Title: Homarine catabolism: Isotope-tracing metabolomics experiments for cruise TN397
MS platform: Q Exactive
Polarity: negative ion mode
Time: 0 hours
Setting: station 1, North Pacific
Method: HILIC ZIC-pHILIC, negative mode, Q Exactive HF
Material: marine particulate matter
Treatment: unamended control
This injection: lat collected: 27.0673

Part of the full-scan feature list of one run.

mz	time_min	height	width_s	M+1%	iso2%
164.0822	6.62	2.0e5	4	-	-
110.0713	6.62	1.9e5	4	-	-
188.0573	6.62	1.9e5	7	-	-
166.0615	6.62	1.9e5	6	-	-
178.0617	6.62	1.8e5	5	-	-
154.0614	6.62	1.8e5	5	-	-
117.0196	6.62	1.8e5	9	-	-
191.0571	6.62	1.8e5	5	-	-
76.0028	6.62	1.7e5	12	-	-
228.0889	6.62	1.7e5	4	-	-
158.0716	6.62	1.7e5	5	-	-
176.0822	6.62	1.7e5	5	-	-
80.0242	6.62	1.6e5	5	-	-
178.0729	6.62	1.6e5	4	-	-
139.0617	6.62	1.6e5	6	-	-
204.0888	6.62	1.5e5	5	-	-
159.0304	6.62	1.5e5	6	-	-
85.0396	6.62	1.5e5	6	-	-
143.0354	6.62	1.5e5	5	-	-
72.9919	6.62	1.4e5	7	-	-
149.0825	6.62	1.4e5	4	-	-
101.0345	6.62	1.4e5	5	-	-
213.0891	6.62	1.3e5	29	-	-
108.0323	6.62	1.3e5	5	-	-
132.0194	6.62	1.2e5	5	-	-
196.0625	6.62	1.1e5	16	-	-
205.0729	6.62	1.0e5	6	-	-
119.0354	6.62	1.0e5	6	-	-
227.1048	6.62	1.0e5	4	-	-
153.0662	6.62	1.0e5	10	-	-
164.0571	6.62	9.8e4	13	-	-
180.0774	6.62	9.7e4	12	-	-
170.0467	6.62	9.2e4	5	-	-
68.0243	6.62	9.2e4	16	-	-
189.0890	6.62	8.8e4	13	-	-
199.0620	6.62	8.5e4	5	-	-
158.0353	6.62	7.8e4	15	-	-
237.0894	6.62	7.4e4	8	-	-
220.0838	6.62	7.0e4	8	-	-
78.9657	6.62	7.0e4	12	-	-
215.0936	6.62	6.8e4	7	-	-
96.0193	6.62	6.4e4	22	-	-
124.0588	6.62	6.2e4	18	-	-
141.0296	6.62	6.0e4	13	-	-
119.0435	6.62	5.3e4	18	-	-
114.0550	6.62	5.0e4	24	-	-
157.0115	6.63	6.9e4	17	-	-
109.9410	6.63	5.2e4	7	-	-
96.0445	6.69	4.9e4	11	-	-
61.0362	6.71	1.4e5	10	-	-
97.0032	6.71	5.2e4	5	-	-
230.1048	6.72	7.4e4	18	-	-
86.0236	6.74	3.3e5	5	-	-
117.0197	6.74	1.1e5	11	-	-
146.0465	6.74	8.3e4	10	-	-
103.0291	6.74	7.3e4	6	-	-
199.1701	6.77	6.8e4	16	-	-
169.0976	6.80	2.2e5	140	-	-
79.9562	6.81	8.1e4	48	-	-
308.0485	6.86	5.3e4	7	-	-
221.1546	6.86	4.9e4	12	-	-
129.0378	6.88	1.4e5	16	-	-
80.0106	6.88	4.8e4	12	-	-
86.0236	6.89	3.3e5	14	-	-
179.0569	6.89	1.8e5	4	-	-
151.0616	6.89	1.8e5	5	-	-
61.0043	6.89	1.3e5	18	-	-
95.9750	6.89	1.2e5	23	-	-
61.0362	6.89	1.1e5	13	-	-
191.0569	6.89	1.1e5	3	-	-
99.0553	6.89	8.6e4	37	-	-
87.0188	6.89	8.5e4	53	-	-
122.0543	6.89	8.4e4	4	-	-
201.0891	6.89	7.5e4	14	-	-
226.8793	6.89	7.2e4	8	-	-
126.9862	6.91	4.6e4	9	-	-
130.0864	6.92	1.7e5	21	-	-
302.0009	6.92	6.0e4	7	-	-
129.0548	6.97	6.1e4	19	-	-
88.9869	6.97	5.9e4	65	-	-
239.1401	6.98	7.0e4	110	-	-
61.0021	7.00	1.2e5	6	-	-
176.0825	7.00	1.2e5	7	-	-
137.0711	7.00	9.4e4	5	-	-
239.1061	7.00	8.4e4	16	-	-
119.0351	7.00	7.8e4	34	-	-
100.0029	7.00	6.6e4	22	-	-
123.0303	7.00	6.2e4	8	-	-
96.0192	7.00	5.8e4	13	-	-
103.0390	7.00	4.5e4	11	-	-
157.0513	7.01	5.5e5	14	-	-
171.0670	7.01	5.5e5	5	-	-
66.0085	7.01	5.5e5	5	-	-
135.0667	7.01	5.2e5	4	-	-
159.0670	7.01	5.0e5	10	-	-
95.0240	7.01	5.0e5	24	-	-
90.0087	7.01	4.8e5	5	-	-
111.0554	7.01	4.6e5	24	-	-
175.0620	7.01	4.6e5	4	-	-
108.0557	7.01	3.9e5	5	-	-
146.0715	7.01	3.3e5	5	-	-
108.0193	7.01	3.1e5	5	-	-
162.0667	7.01	3.0e5	9	-	-
177.0776	7.01	3.0e5	6	-	-
149.0461	7.01	2.9e5	10	-	-
173.0827	7.01	2.9e5	10	-	-
160.0621	7.01	2.8e5	4	-	-
179.0570	7.01	2.8e5	5	-	-
172.0622	7.01	2.7e5	5	-	-
144.0559	7.01	2.7e5	14	-	-
202.0732	7.01	2.7e5	4	-	-
189.0777	7.01	2.4e5	10	-	-
116.0244	7.01	2.4e5	19	-	-
200.0939	7.01	2.1e5	4	-	-
161.0826	7.01	2.1e5	13	-	-
161.0462	7.01	2.0e5	6	-	-
135.0555	7.01	1.9e5	5	-	-
178.0617	7.01	1.9e5	5	-	-
151.0618	7.01	1.9e5	5	-	-
174.0779	7.01	1.9e5	8	-	-
84.0192	7.01	1.9e5	5	-	-
119.0241	7.01	1.8e5	5	-	-
94.0287	7.01	1.8e5	25	-	-
184.0624	7.01	1.7e5	5	-	-
225.0894	7.01	1.7e5	4	-	-
94.0400	7.01	1.6e5	5	-	-
216.0890	7.01	1.6e5	5	-	-
112.0397	7.01	1.5e5	5	-	-
139.0504	7.01	1.5e5	5	-	-
146.0352	7.01	1.5e5	22	-	-
117.0198	7.01	1.3e5	4	-	-
140.0457	7.01	1.3e5	5	-	-
213.0888	7.01	1.3e5	6	-	-
149.0825	7.01	1.3e5	5	-	-
215.1048	7.01	1.3e5	5	-	-
112.0505	7.01	1.2e5	8	-	-
164.0458	7.01	1.2e5	9	-	-
110.0713	7.01	1.2e5	6	-	-
119.0479	7.01	1.2e5	3	-	-
193.0728	7.01	1.1e5	13	-	-
137.0461	7.01	1.1e5	7	-	-
183.0672	7.01	1.0e5	19	-	-
201.0779	7.01	9.7e4	9	-	-
174.0667	7.01	9.2e4	11	-	-
147.0304	7.01	9.2e4	17	-	-
178.0727	7.01	9.0e4	8	-	-
80.0243	7.01	8.9e4	7	-	-
150.0301	7.01	8.9e4	9	-	-
223.0736	7.01	8.9e4	10	-	-
218.1048	7.01	8.7e4	4	-	-
126.0300	7.01	8.3e4	20	-	-
115.0503	7.01	8.1e4	17	-	-
230.1048	7.01	8.1e4	9	-	-
151.0506	7.01	7.8e4	10	-	-
196.0625	7.01	7.6e4	28	-	-
201.0890	7.01	7.6e4	21	-	-
154.0615	7.01	7.6e4	17	-	-
108.0444	7.01	7.3e4	5	-	-
243.1000	7.01	7.3e4	7	-	-
152.0821	7.01	7.1e4	12	-	-
68.0243	7.01	6.9e4	17	-	-
200.0575	7.01	6.0e4	14	-	-
176.0937	7.01	5.6e4	11	-	-
187.0733	7.01	4.9e4	8	-	-
208.1101	7.01	4.6e4	9	-	-
158.0353	7.03	6.3e4	14	-	-
96.0444	7.03	5.0e4	25	-	-
177.0412	7.03	4.8e4	7	-	-
135.0303	7.04	1.6e5	21	-	-
76.0028	7.04	1.4e5	30	-	-
137.0541	7.04	5.5e4	13	-	-
115.0058	7.06	5.0e4	26	-	-
235.9536	7.07	6.5e4	34	-	-
114.9352	7.09	7.4e4	51	-	-
213.0890	7.11	7.3e4	10	-	-
132.0194	7.12	4.7e4	9	-	-
134.0544	7.12	4.6e4	19	-	-
238.1279	7.12	4.3e4	12	-	-
95.9791	7.14	5.2e5	14	-	-
139.0157	7.14	1.6e5	19	-	-
168.0495	7.14	1.4e5	105	-	-
139.9372	7.14	4.7e4	9	-	-
293.1765	7.15	4.5e4	12	-	-
118.9410	7.15	4.4e4	5	-	-
61.0173	7.17	4.1e5	8	-	-
226.8788	7.17	4.7e4	10	-	-
82.9598	7.18	6.1e4	43	-	-
189.0889	7.18	4.7e4	12	-	-
87.0440	7.20	4.1e5	122	-	-
96.9763	7.20	3.5e5	6	-	-
155.0012	7.20	1.3e5	11	-	-
194.9056	7.20	5.2e4	23	-	-
154.9466	7.21	1.4e5	38	-	-
117.0198	7.21	9.1e4	5	-	-
176.0825	7.21	6.1e4	15	-	-
112.0142	7.24	5.8e4	45	-	-
170.9963	7.26	1.1e5	54	-	-
235.9536	7.28	8.2e4	19	-	-
96.9687	7.29	5.6e5	5	-	-
228.0698	7.29	4.9e4	28	-	-
